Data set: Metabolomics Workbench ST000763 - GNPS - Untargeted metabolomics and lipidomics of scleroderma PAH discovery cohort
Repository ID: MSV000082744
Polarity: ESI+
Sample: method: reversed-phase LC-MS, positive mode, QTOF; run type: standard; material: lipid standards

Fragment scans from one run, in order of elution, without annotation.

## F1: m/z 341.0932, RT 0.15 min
152.065 11%;
158.900 11%;
229.043 7%;
236.958 6%;
258.959 6%;
265.064 6%;
279.022 6%;
296.955 7%;
322.979 7%;
341.094 100%

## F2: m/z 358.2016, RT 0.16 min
98.976 5%;
152.060 3%;
165.070 3%;
196.915 4%;
247.050 5%;
256.964 66%;
274.979 3%;
313.147 5%;
341.095 100%;
358.202 12%

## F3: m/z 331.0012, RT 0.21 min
91.051 20%;
98.980 100%;
149.017 27%;
150.019 27%;
174.985 19%;
176.980 37%;
206.077 23%;
252.987 29%;
254.989 25%;
314.133 62%

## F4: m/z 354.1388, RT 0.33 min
59.049 7%;
131.028 100%;
171.057 2%;
189.067 10%;
247.107 30%;
265.116 3%;
337.098 12%

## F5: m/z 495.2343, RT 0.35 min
186.994 23%;
262.981 24%;
269.000 28%;
330.967 18%;
331.008 20%;
344.983 35%;
413.264 34%;
423.248 37%;
451.249 13%;
495.234 100%

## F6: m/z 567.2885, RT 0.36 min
186.996 62%;
254.982 30%;
259.090 43%;
262.979 24%;
268.998 100%;
331.072 50%;
344.987 32%;
403.059 64%;
413.081 41%;
484.938 24%

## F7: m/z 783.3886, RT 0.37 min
268.998 63%;
433.006 49%;
455.194 40%;
514.996 83%;
619.168 29%;
619.226 29%;
679.013 31%;
723.182 47%;
723.209 47%;
783.395 100%

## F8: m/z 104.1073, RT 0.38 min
58.066 24%;
59.072 2%;
60.081 32%;
104.104 100%

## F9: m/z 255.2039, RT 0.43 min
95.084 12%;
104.988 5%;
104.993 6%;
156.102 10%;
172.975 6%;
173.078 6%;
173.129 8%;
177.127 5%;
186.997 8%;
255.205 100%

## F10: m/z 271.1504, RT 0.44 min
62.985 12%;
98.985 8%;
128.953 15%;
144.983 10%;
169.965 5%;
210.987 6%;
211.108 9%;
212.053 6%;
226.988 34%;
271.149 100%

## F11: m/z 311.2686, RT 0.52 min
84.083 2%;
102.066 2%;
166.159 5%;
194.152 17%;
211.155 2%;
211.187 2%;
212.164 12%;
229.188 4%;
293.211 7%;
311.268 100%

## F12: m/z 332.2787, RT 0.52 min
88.119 27%;
91.057 22%;
98.986 21%;
149.058 72%;
150.025 40%;
249.083 23%;
297.179 25%;
315.157 37%;
315.188 32%;
332.274 100%

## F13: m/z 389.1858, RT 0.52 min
105.071 46%;
106.074 27%;
107.079 5%;
121.065 4%;
122.067 4%;
147.066 3%;
269.128 5%;
282.106 4%;
326.971 3%;
389.186 100%

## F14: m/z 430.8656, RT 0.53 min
133.066 28%;
297.134 32%;
413.186 50%;
413.203 12%;
414.173 100%

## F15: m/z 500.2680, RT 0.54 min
105.067 21%;
114.092 23%;
173.976 7%;
215.991 10%;
260.000 10%;
290.039 11%;
387.183 36%;
440.098 50%;
483.347 18%;
500.262 100%

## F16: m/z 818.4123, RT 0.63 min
105.070 1%;
119.085 10%;
135.080 3%;
267.124 2%;
281.139 6%;
387.179 25%;
404.209 13%;
415.212 100%;
432.239 45%;
818.411 28%

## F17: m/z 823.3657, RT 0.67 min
409.164 28%;
435.802 1%;
437.194 100%;
823.368 34%

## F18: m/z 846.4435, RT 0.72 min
119.086 11%;
135.081 3%;
281.139 6%;
295.115 1%;
397.201 2%;
415.212 100%;
432.239 36%;
846.442 31%

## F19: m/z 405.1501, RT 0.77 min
105.071 61%;
121.065 19%;
122.068 12%;
147.064 10%;
194.924 9%;
238.916 34%;
282.904 11%;
300.948 11%;
388.184 100%;
405.148 67%

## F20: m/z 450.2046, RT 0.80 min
98.985 11%;
208.952 8%;
210.950 10%;
318.922 2%;
320.919 14%;
322.916 11%;
405.148 3%;
432.883 100%;
433.180 3%;
450.201 8%

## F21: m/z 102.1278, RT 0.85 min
57.073 1%;
58.069 8%;
60.048 84%;
60.070 2%;
60.083 14%;
72.084 1%;
74.099 7%;
84.081 1%;
102.129 100%

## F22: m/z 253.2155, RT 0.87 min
98.985 79%;
135.118 8%;
141.034 23%;
168.114 17%;
169.092 4%;
209.187 57%;
211.158 24%;
236.151 23%;
236.178 33%;
253.212 100%

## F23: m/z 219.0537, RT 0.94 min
54.986 3%;
54.992 6%;
56.969 2%;
98.976 100%;
158.991 11%;
159.000 15%;
159.033 36%;
200.930 4%;
219.057 5%

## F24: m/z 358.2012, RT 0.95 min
91.056 4%;
98.976 5%;
152.061 6%;
196.910 3%;
229.041 5%;
233.032 3%;
247.052 3%;
256.963 53%;
341.094 100%;
358.204 28%

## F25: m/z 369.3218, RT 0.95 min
59.063 37%;
88.115 13%;
127.082 6%;
197.128 7%;
215.136 8%;
282.176 6%;
309.036 12%;
309.139 6%;
352.196 5%;
369.321 100%

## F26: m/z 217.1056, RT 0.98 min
83.055 4%;
98.978 100%;
113.948 17%;
115.963 21%;
158.012 56%;
175.982 15%

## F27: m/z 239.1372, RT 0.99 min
105.033 42%;
127.052 40%;
128.038 12%;
133.090 12%;
154.086 19%;
163.075 76%;
180.981 7%;
197.119 14%;
197.133 57%;
239.134 100%

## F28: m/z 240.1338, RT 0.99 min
73.032 7%;
85.039 6%;
85.044 8%;
127.090 32%;
138.962 7%;
163.075 3%;
180.975 41%;
198.084 25%;
198.119 11%;
240.134 100%

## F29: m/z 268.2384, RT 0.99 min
57.072 2%;
80.974 5%;
98.985 100%;
143.156 4%;
155.047 13%;
156.052 6%;
167.079 1%;
211.110 9%;
212.114 13%;
268.236 5%

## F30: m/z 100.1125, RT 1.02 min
53.041 2%;
53.048 2%;
54.990 2%;
55.058 100%;
58.070 4%;
81.982 1%;
83.088 73%;
100.114 81%
